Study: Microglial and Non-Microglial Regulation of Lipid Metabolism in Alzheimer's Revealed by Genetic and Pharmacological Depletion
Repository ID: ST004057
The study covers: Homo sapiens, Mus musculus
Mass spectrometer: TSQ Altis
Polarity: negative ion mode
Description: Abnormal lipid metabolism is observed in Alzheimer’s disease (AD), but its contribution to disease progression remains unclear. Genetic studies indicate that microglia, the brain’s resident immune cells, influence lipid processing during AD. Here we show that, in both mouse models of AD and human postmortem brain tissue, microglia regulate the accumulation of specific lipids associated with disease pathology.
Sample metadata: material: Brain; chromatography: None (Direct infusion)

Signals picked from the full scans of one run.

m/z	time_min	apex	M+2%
712.7	0.20	7.3e4	-
931.6	0.20	6.8e4	-
632.7	0.20	6.8e4	-
672.7	0.20	6.8e4	-
640.4	0.20	6.7e4	-
824.2	0.20	6.6e4	-
670.0	0.20	6.6e4	-
934.5	0.20	6.4e4	-
669.2	0.20	6.3e4	-
829.2	0.20	6.3e4	-
930.3	0.20	6.0e4	-
946.9	0.20	5.9e4	-
913.0	0.20	5.6e4	-
908.2	0.20	5.2e4	-
917.1	0.20	4.4e4	-
991.2	0.20	3.9e4	-
773.5	0.21	1.4e5	-
779.5	0.21	1.2e5	-
814.5	0.21	1.1e5	-
724.3	0.21	9.9e4	-
700.3	0.21	9.7e4	-
895.7	0.21	9.0e4	-
918.5	0.21	8.8e4	-
872.6	0.21	8.4e4	-
785.5	0.21	8.3e4	-
830.3	0.21	8.0e4	-
673.8	0.21	7.8e4	-
914.3	0.21	7.8e4	-
953.0	0.21	7.5e4	-
971.8	0.21	7.5e4	-
691.3	0.21	7.3e4	-
647.0	0.21	7.2e4	-
696.6	0.21	7.2e4	-
982.5	0.21	7.2e4	-
958.7	0.21	7.0e4	-
874.7	0.21	6.8e4	-
617.0	0.21	6.7e4	-
716.0	0.21	6.4e4	-
976.5	0.21	6.4e4	-
898.9	0.21	6.4e4	-
619.9	0.21	6.2e4	-
871.6	0.21	5.7e4	-
680.9	0.21	5.6e4	-
621.9	0.21	5.5e4	-
963.5	0.21	5.3e4	-
949.0	0.21	5.2e4	-
761.8	0.23	1.3e5	-
754.1	0.23	9.8e4	-
693.8	0.23	9.5e4	-
752.7	0.23	9.3e4	-
843.6	0.23	8.9e4	-
756.6	0.23	8.6e4	-
861.6	0.23	8.5e4	-
615.7	0.23	8.5e4	-
718.3	0.23	7.8e4	-
809.9	0.23	7.5e4	-
824.9	0.23	7.1e4	-
941.6	0.23	7.0e4	-
667.8	0.23	7.0e4	-
675.6	0.23	6.9e4	-
629.6	0.23	6.8e4	-
924.0	0.23	6.5e4	-
638.8	0.23	6.4e4	-
988.0	0.23	6.0e4	-
655.0	0.23	6.0e4	-
622.4	0.23	5.8e4	-
637.1	0.23	5.7e4	-
939.2	0.23	5.6e4	-
869.7	0.23	5.4e4	-
999.4	0.23	5.2e4	-
905.2	0.23	5.1e4	-
984.0	0.23	5.0e4	-
844.2	0.24	1.1e5	-
670.7	0.24	9.7e4	-
833.7	0.24	9.6e4	-
656.3	0.24	9.6e4	-
860.5	0.24	9.5e4	-
716.9	0.24	9.4e4	-
758.6	0.24	8.4e4	-
641.3	0.24	8.3e4	-
932.5	0.24	8.0e4	-
896.3	0.24	7.9e4	-
640.0	0.24	7.7e4	-
620.8	0.24	7.7e4	-
672.0	0.24	7.1e4	-
898.4	0.24	6.9e4	-
891.6	0.24	6.8e4	-
895.4	0.24	6.1e4	-
705.3	0.24	6.0e4	-
905.7	0.24	5.2e4	-
927.5	0.24	5.0e4	-
995.5	0.24	4.8e4	-
935.0	0.24	4.4e4	-
746.6	0.25	2.0e5	-
837.5	0.25	1.4e5	-
720.7	0.25	1.3e5	-
846.6	0.25	1.2e5	-
821.6	0.25	1.1e5	-
722.2	0.25	1.1e5	-
803.7	0.25	1.0e5	-
